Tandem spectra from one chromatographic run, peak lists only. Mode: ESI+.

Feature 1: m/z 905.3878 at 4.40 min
905.386 | 100
845.369 | 14
785.361 | 12
633.302 | 11
901.563 | 11
903.426 | 11
684.256 | 10
549.359 | 10
675.328 | 10
628.349 | 9
788.361 | 9
859.064 | 9
901.519 | 9
902.473 | 9

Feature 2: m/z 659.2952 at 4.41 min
345.178 | 100
346.183 | 18
337.108 | 12
338.103 | 4
657.354 | 3
251.159 | 3
189.117 | 3
321.201 | 3
353.203 | 3
235.791 | 3
497.718 | 3
452.171 | 2
349.184 | 2
355.168 | 2

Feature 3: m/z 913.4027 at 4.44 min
913.405 | 100
415.213 | 22
853.390 | 13
157.097 | 10
396.250 | 9
434.273 | 8
515.765 | 8
599.336 | 8
911.520 | 8
376.154 | 7
515.276 | 7
166.086 | 7
627.306 | 7
84.040 | 7

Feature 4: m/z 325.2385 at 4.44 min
213.051 | 100
156.988 | 85
323.225 | 23
323.179 | 16
214.056 | 14
269.113 | 13
309.175 | 13
149.058 | 12
157.987 | 11
307.268 | 10
99.076 | 10
262.103 | 9
250.112 | 9
253.081 | 9

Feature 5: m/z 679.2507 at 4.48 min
337.104 | 100
365.137 | 75
338.109 | 29
366.139 | 15
335.220 | 4
676.906 | 3
676.392 | 3
337.199 | 3
507.765 | 3
677.429 | 2

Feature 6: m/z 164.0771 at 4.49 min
105.030 | 100
164.077 | 44
106.033 | 11
91.050 | 3

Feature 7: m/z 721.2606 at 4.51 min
365.136 | 100
379.116 | 54
366.141 | 23
719.433 | 12
163.072 | 11
379.243 | 9
380.121 | 9
184.072 | 7
133.087 | 7
177.113 | 7
381.222 | 6
718.421 | 5
210.123 | 5
407.196 | 5

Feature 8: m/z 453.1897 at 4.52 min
453.189 | 100
451.310 | 2
273.165 | 2
435.289 | 2
218.117 | 2
417.299 | 2
451.262 | 2
317.200 | 1
415.203 | 1
296.167 | 1
307.162 | 1
327.114 | 1
297.186 | 1
326.674 | 1

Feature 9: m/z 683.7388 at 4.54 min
683.735 | 100
366.140 | 27
365.137 | 21
682.080 | 13
680.461 | 10
681.392 | 10
681.747 | 7
337.102 | 6
680.366 | 6
133.084 | 6
367.140 | 6
338.109 | 6
177.112 | 4
451.226 | 4

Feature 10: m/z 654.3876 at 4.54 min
654.382 | 100
335.167 | 16
652.392 | 15
353.180 | 13
89.056 | 10
652.043 | 8
652.724 | 7
177.112 | 6
133.082 | 5
155.097 | 5
365.137 | 4
144.075 | 4
451.232 | 4
337.173 | 4

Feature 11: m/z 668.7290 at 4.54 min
668.724 | 100
667.063 | 12
666.715 | 8
177.111 | 8
366.143 | 4
365.134 | 3
451.235 | 3
89.057 | 3
133.084 | 3
666.387 | 3
666.084 | 3
254.142 | 3
127.145 | 2
232.127 | 2

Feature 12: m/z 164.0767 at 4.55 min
105.030 | 100
164.077 | 32
106.033 | 13

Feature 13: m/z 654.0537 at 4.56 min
654.051 | 100
652.383 | 16
133.082 | 13
652.420 | 10
177.108 | 9
495.257 | 8
210.112 | 8
652.041 | 7
163.072 | 7
166.087 | 7
199.125 | 6
291.230 | 6
188.096 | 6
333.211 | 5

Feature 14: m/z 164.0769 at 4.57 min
105.030 | 100
164.077 | 32
106.033 | 13

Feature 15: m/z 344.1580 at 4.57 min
163.074 | 100
105.030 | 14
164.077 | 10

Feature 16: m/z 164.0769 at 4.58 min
105.030 | 100
164.077 | 35
106.033 | 10

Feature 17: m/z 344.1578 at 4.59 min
163.074 | 100
105.030 | 13
164.077 | 11

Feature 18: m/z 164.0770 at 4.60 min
105.030 | 100
164.077 | 33
106.034 | 12

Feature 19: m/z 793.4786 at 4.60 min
793.474 | 100
790.981 | 8
791.491 | 7
790.466 | 7
133.083 | 4
89.055 | 4
177.111 | 4
291.230 | 2
221.138 | 2
199.125 | 2
247.204 | 1
155.096 | 1
87.039 | 1
265.166 | 1

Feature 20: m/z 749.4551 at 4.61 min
749.448 | 100
746.961 | 11
747.465 | 8
133.083 | 7
177.111 | 6
746.438 | 5
89.056 | 4
291.234 | 4
221.137 | 3
265.164 | 3
199.125 | 2
155.095 | 2
165.088 | 2
247.205 | 2

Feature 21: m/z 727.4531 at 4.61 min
724.953 | 100
133.083 | 93
725.452 | 90
177.111 | 66
89.055 | 59
221.138 | 56
724.428 | 52
291.233 | 43
243.151 | 29
199.124 | 26
247.206 | 24
265.165 | 20
155.098 | 19
175.098 | 18

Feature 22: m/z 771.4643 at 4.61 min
771.461 | 100
768.979 | 13
769.483 | 8
133.083 | 6
177.113 | 5
768.451 | 5
221.137 | 4
291.232 | 3
89.055 | 3
243.153 | 2
175.094 | 2
155.098 | 2
265.170 | 2
199.125 | 2

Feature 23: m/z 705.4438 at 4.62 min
365.137 | 100
366.140 | 19

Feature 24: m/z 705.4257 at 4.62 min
365.137 | 100
705.421 | 38
366.140 | 19
702.939 | 3
703.444 | 3

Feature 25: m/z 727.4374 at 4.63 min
727.434 | 100
724.954 | 10
725.456 | 7
133.084 | 4
177.112 | 4
291.232 | 3
89.056 | 3
724.423 | 2
221.139 | 2
265.164 | 2
166.089 | 2
243.152 | 1
716.442 | 1
199.124 | 1

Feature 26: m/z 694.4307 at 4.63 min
133.084 | 100
691.397 | 76
89.055 | 74
691.894 | 69
177.111 | 66
188.101 | 45
694.434 | 44
166.089 | 44
232.128 | 42
451.232 | 41
291.230 | 39
210.115 | 35
254.141 | 34
247.204 | 33

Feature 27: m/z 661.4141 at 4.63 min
133.084 | 100
658.916 | 90
365.136 | 72
89.055 | 67
177.111 | 65
221.138 | 58
659.420 | 58
658.383 | 45
291.231 | 41
199.125 | 29
243.153 | 28
265.165 | 26
247.207 | 21
650.404 | 20

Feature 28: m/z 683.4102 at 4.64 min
683.408 | 100
680.929 | 7
681.433 | 5
133.084 | 4
291.232 | 3
89.055 | 2
221.138 | 2
177.110 | 2
680.398 | 2
365.135 | 2
366.138 | 1
247.206 | 1
144.075 | 1
155.096 | 1

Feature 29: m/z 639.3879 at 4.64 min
639.383 | 100
636.898 | 5
133.082 | 4
177.111 | 4
89.056 | 3
637.403 | 3
636.370 | 2
291.232 | 2
221.137 | 2
247.204 | 2
199.125 | 1
155.097 | 1
124.077 | 1
265.165 | 1

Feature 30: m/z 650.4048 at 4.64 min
89.055 | 100
133.084 | 94
647.373 | 77
291.231 | 76
650.401 | 67
210.115 | 66
232.127 | 64
311.202 | 61
188.102 | 59
647.873 | 58
177.113 | 54
407.203 | 48
276.156 | 43
144.074 | 41

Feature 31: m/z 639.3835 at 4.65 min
639.382 | 100
636.901 | 6
637.401 | 4
133.084 | 3
636.376 | 2
89.055 | 2
177.111 | 2
221.137 | 2
291.233 | 2
155.096 | 1
628.888 | 1
628.395 | 1
165.088 | 1
247.206 | 1

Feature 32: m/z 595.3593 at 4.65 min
595.356 | 100
133.083 | 5
177.110 | 4
592.347 | 3
592.883 | 3
593.377 | 3
199.125 | 2
89.055 | 2
291.234 | 2
221.138 | 2
247.206 | 1
584.369 | 1
165.089 | 1
85.098 | 1

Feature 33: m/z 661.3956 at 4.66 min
661.395 | 100
658.913 | 5
133.083 | 4
659.421 | 4
177.111 | 3
365.135 | 2
89.054 | 2
658.388 | 2
247.205 | 2
659.059 | 2
221.136 | 2
658.716 | 2
291.233 | 1
199.123 | 1

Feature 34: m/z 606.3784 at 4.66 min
603.346 | 100
133.085 | 80
188.101 | 75
89.055 | 70
210.116 | 62
177.112 | 60
232.130 | 52
603.846 | 49
166.088 | 47
247.207 | 39
85.096 | 39
291.230 | 38
254.143 | 36
311.202 | 32

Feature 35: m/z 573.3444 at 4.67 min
573.343 | 100
133.083 | 5
177.111 | 4
570.860 | 3
570.336 | 3
571.365 | 3
89.056 | 3
221.138 | 2
562.353 | 2
291.230 | 2
247.206 | 2
155.096 | 2
85.096 | 2
121.062 | 1

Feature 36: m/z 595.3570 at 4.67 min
595.356 | 100
177.110 | 4
593.378 | 4
133.083 | 3
592.874 | 3
89.055 | 2
592.354 | 2
221.136 | 2
291.228 | 1
165.087 | 1
121.061 | 1
166.087 | 1
155.095 | 1
584.363 | 1

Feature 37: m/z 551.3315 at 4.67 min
551.330 | 100
177.111 | 4
133.083 | 4
548.325 | 3
89.056 | 3
549.344 | 2
124.079 | 2
291.233 | 2
221.137 | 2
165.089 | 2
548.841 | 1
155.098 | 1
85.097 | 1
121.062 | 1

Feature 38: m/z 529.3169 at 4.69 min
529.317 | 100
89.055 | 4
133.084 | 4
177.112 | 3
221.137 | 2
527.318 | 2
155.097 | 2
526.806 | 2
121.061 | 2
85.095 | 1
291.234 | 1
526.313 | 1
247.206 | 1
455.249 | 1

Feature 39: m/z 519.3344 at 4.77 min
517.372 | 100
519.332 | 44

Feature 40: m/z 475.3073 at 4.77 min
473.345 | 100
475.307 | 46
133.084 | 3
89.055 | 2

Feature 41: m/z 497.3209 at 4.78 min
497.320 | 100
133.083 | 7
89.055 | 5
177.111 | 4
494.310 | 3
494.814 | 3
221.139 | 2
495.315 | 2
85.095 | 1
327.201 | 1
495.389 | 1
127.146 | 1
210.115 | 1
406.766 | 1

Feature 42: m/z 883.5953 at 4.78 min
883.596 | 100
880.639 | 1
879.646 | 1
881.583 | 1
133.082 | 1
881.645 | 1

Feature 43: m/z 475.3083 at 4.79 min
473.345 | 100
475.306 | 67
133.084 | 3
89.054 | 3
177.112 | 2

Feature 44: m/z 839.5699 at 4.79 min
839.569 | 100
835.614 | 1
836.615 | 1
837.557 | 1
837.598 | 1
836.493 | 1

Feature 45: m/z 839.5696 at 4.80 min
839.569 | 100
835.615 | 1
836.616 | 1
837.559 | 1

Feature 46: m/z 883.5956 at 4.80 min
883.594 | 100
880.645 | 1
879.639 | 1
133.083 | 1

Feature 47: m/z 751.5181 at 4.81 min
751.518 | 100
749.503 | 1

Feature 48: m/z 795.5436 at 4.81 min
795.544 | 100
791.586 | 1

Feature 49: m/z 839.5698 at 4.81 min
839.569 | 100
835.617 | 1
836.616 | 1
837.550 | 1

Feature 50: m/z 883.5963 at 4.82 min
883.595 | 100
879.643 | 1

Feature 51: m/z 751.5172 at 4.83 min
751.517 | 100

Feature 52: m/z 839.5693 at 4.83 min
839.569 | 100
835.618 | 1
837.551 | 1
836.618 | 1

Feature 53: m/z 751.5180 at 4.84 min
751.517 | 100

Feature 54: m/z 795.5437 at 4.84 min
795.543 | 100
791.589 | 1

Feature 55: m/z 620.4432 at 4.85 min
620.443 | 100
540.008 | 3

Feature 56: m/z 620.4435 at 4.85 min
620.443 | 100
540.004 | 3

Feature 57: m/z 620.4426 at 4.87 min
620.443 | 100
540.004 | 2

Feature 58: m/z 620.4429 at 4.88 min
620.443 | 100
540.006 | 2

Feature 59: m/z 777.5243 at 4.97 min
445.234 | 100
355.283 | 91
356.287 | 22
446.238 | 18
447.241 | 5
389.172 | 4
133.082 | 2

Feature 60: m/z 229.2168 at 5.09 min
229.218 | 100
103.074 | 22
89.054 | 17
83.079 | 16
83.042 | 10
115.070 | 10
124.116 | 9
81.065 | 7
209.197 | 7
107.058 | 6
145.128 | 6
85.098 | 6
95.081 | 6
139.108 | 6

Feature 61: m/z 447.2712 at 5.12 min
447.272 | 100
444.339 | 86
445.342 | 36
255.235 | 18
445.299 | 13
445.234 | 12
445.382 | 9
429.334 | 9
411.291 | 8
335.229 | 8
427.348 | 7
239.208 | 6
225.071 | 6
329.299 | 5

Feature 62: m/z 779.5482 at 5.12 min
779.551 | 100
777.489 | 9
775.856 | 7
776.439 | 6
775.494 | 5
776.523 | 5
451.256 | 4
355.279 | 4
337.097 | 3
775.540 | 3
777.396 | 3
777.789 | 3
405.282 | 3
222.239 | 2

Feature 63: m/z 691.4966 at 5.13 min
691.494 | 100
451.273 | 14
689.459 | 10
688.422 | 6
452.268 | 5
261.111 | 4
689.389 | 4
688.981 | 4
365.141 | 3
687.463 | 3
519.369 | 3
319.044 | 3
453.272 | 3
557.674 | 3

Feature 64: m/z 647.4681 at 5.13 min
647.468 | 100
337.105 | 18
645.454 | 14
644.450 | 9
217.107 | 6
645.400 | 6
644.000 | 5
184.068 | 4
277.135 | 4
338.104 | 3
407.225 | 3
585.392 | 3
645.892 | 3
281.186 | 3

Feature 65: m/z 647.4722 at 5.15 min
647.470 | 100
337.103 | 11
645.427 | 8
645.458 | 6
644.421 | 4
644.441 | 3
585.397 | 2
89.054 | 2
547.366 | 2
193.091 | 2
618.346 | 1
217.114 | 1
135.122 | 1
556.349 | 1

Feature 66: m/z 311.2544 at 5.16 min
311.257 | 100
161.093 | 6
293.162 | 3
294.285 | 3
122.110 | 3
109.099 | 2
80.046 | 2
193.080 | 2
161.114 | 2
83.037 | 2
151.077 | 2
309.226 | 2
309.338 | 2
83.081 | 2

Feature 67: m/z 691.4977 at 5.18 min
691.494 | 100
688.472 | 6
689.481 | 6
510.414 | 5
687.462 | 3
688.420 | 3
689.928 | 3
419.218 | 3
675.381 | 2
133.080 | 2
511.413 | 2
689.742 | 2
659.484 | 2
689.301 | 2

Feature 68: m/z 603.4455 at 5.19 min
603.442 | 100
601.418 | 4
600.418 | 3
601.371 | 3
349.270 | 2
587.430 | 1
601.931 | 1
313.186 | 1
283.263 | 1
564.338 | 1
378.022 | 1
321.223 | 1
363.252 | 1
485.361 | 1

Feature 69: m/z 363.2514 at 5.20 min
363.251 | 100
243.078 | 2
201.139 | 2
275.056 | 2
332.032 | 2
174.051 | 2
156.970 | 2
282.156 | 2
151.100 | 1
252.198 | 1
255.003 | 1
193.088 | 1
345.294 | 1
255.222 | 1

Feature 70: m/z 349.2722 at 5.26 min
349.273 | 100
347.734 | 16
347.228 | 13
152.963 | 11
347.261 | 9
307.235 | 9
177.105 | 8
151.089 | 7
89.057 | 7
193.085 | 7
301.309 | 6
280.240 | 5

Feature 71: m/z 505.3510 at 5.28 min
505.351 | 100
502.381 | 14
503.343 | 10
503.387 | 3
269.245 | 3
168.110 | 2
173.131 | 2
317.289 | 2
503.277 | 2
143.069 | 2
185.135 | 2
365.222 | 2
449.300 | 2
188.067 | 2

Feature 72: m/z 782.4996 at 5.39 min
782.502 | 100
779.555 | 12
780.549 | 4
780.026 | 4
283.261 | 3
780.529 | 3
778.469 | 3
780.454 | 3
89.055 | 3
321.963 | 3
779.180 | 3
780.967 | 3
133.086 | 2
163.078 | 2

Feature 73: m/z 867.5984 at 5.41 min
867.600 | 100
551.321 | 13
864.611 | 11
864.546 | 7
552.333 | 7
865.503 | 7
865.569 | 7
863.613 | 6
863.518 | 4
865.869 | 4
769.417 | 4
758.013 | 4
133.103 | 3
864.360 | 3

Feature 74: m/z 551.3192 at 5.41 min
551.320 | 100
549.303 | 10
549.376 | 4
478.242 | 2
413.323 | 2
477.248 | 2
495.251 | 1
533.342 | 1
449.249 | 1
283.265 | 1
269.141 | 1
548.334 | 1
548.809 | 1
451.267 | 1

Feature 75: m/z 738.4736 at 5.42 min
738.473 | 100
735.521 | 29
736.522 | 16
735.997 | 3
221.138 | 3
735.109 | 3
734.435 | 2
556.457 | 2
734.780 | 2
227.124 | 2
690.425 | 2
366.761 | 2
311.292 | 2
574.466 | 2

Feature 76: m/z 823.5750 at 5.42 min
823.574 | 100
819.560 | 4
820.514 | 3
820.591 | 3
738.476 | 3
821.541 | 3
531.353 | 2
739.489 | 2
819.616 | 2
381.286 | 1
499.256 | 1
738.977 | 1
185.114 | 1
89.054 | 1

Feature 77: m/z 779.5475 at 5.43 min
779.550 | 100
694.444 | 3
775.597 | 3
775.537 | 2
776.535 | 2
777.471 | 2
694.955 | 2
663.466 | 1
777.516 | 1
221.141 | 1
211.243 | 1
177.110 | 1
522.346 | 1
395.173 | 1

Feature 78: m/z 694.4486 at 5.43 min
694.448 | 100
691.497 | 57
692.501 | 34
691.962 | 5
692.377 | 3
177.112 | 2
254.143 | 2
133.081 | 2
683.962 | 1
690.755 | 1

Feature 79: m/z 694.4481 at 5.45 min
691.496 | 100
692.499 | 49
694.447 | 26

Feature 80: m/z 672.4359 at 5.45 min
672.435 | 100
669.519 | 10
133.083 | 7
669.954 | 6
89.056 | 6
670.526 | 6
177.112 | 5
670.483 | 3
661.459 | 2
299.295 | 2
670.862 | 2
669.445 | 2
339.229 | 2
188.106 | 2

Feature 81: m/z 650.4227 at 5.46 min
647.470 | 100
650.422 | 48
648.473 | 47
337.106 | 5
647.948 | 3

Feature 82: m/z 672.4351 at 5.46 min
672.435 | 100
669.515 | 16
670.518 | 15
89.055 | 8
177.112 | 5
299.297 | 5
133.083 | 5
339.236 | 4
669.966 | 4
670.461 | 4
670.363 | 4
507.416 | 3
669.356 | 3
669.389 | 3

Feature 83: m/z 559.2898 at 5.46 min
559.289 | 100
207.130 | 3
479.330 | 2
439.344 | 2
557.365 | 2
347.259 | 2
557.397 | 2
556.424 | 2
375.261 | 2
237.108 | 2
557.307 | 1
539.401 | 1
441.346 | 1
556.328 | 1

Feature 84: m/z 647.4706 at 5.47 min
647.470 | 100
337.107 | 1
645.428 | 1
644.482 | 1

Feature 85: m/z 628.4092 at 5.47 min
628.409 | 100
133.082 | 4
625.932 | 4
626.493 | 3
626.428 | 3
177.113 | 3
625.475 | 2
89.056 | 2
626.334 | 2
221.138 | 2
617.919 | 2
265.163 | 1
166.125 | 1
255.266 | 1

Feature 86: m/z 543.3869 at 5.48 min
543.386 | 100
541.416 | 14
540.415 | 13
541.345 | 10
541.376 | 9
283.265 | 4
233.078 | 4
540.363 | 4
422.406 | 3
217.138 | 3
502.314 | 3
155.090 | 3
281.247 | 3
371.797 | 3

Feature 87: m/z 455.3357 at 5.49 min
455.335 | 100
453.336 | 10
438.348 | 6
437.341 | 6
427.350 | 3
377.321 | 2
283.239 | 2
453.255 | 2
239.087 | 2
419.335 | 2
353.245 | 2
387.318 | 2
123.111 | 2
191.182 | 2

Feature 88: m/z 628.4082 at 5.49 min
628.406 | 100
625.446 | 7
625.027 | 5
617.409 | 5
423.350 | 4
625.911 | 4
626.831 | 4
166.088 | 4
626.041 | 4
144.078 | 4
415.239 | 3
175.129 | 3
310.283 | 3
545.407 | 3

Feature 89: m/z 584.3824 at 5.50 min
584.383 | 100
501.374 | 10
177.113 | 4
133.083 | 4
502.377 | 3
573.904 | 3
581.904 | 3
166.088 | 3
221.140 | 2
558.018 | 2
89.054 | 2
85.098 | 2
581.379 | 2
503.374 | 1

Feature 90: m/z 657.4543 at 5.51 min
657.454 | 100
655.455 | 5
654.440 | 5
655.392 | 4
655.918 | 2
653.965 | 2
613.406 | 2
257.175 | 2
190.896 | 1
654.361 | 1
238.996 | 1
596.296 | 1
235.200 | 1
258.112 | 1

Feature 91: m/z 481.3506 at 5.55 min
481.351 | 100
479.338 | 3
478.344 | 2
309.280 | 2
478.390 | 2
464.373 | 2
433.297 | 1
432.300 | 1
189.163 | 1
303.149 | 1
463.399 | 1
251.023 | 1
452.384 | 1
85.098 | 1

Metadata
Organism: Homo sapiens
Mass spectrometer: maXis
Sample: material: skin; clinical group: healthy
Title: DrugMetabolism
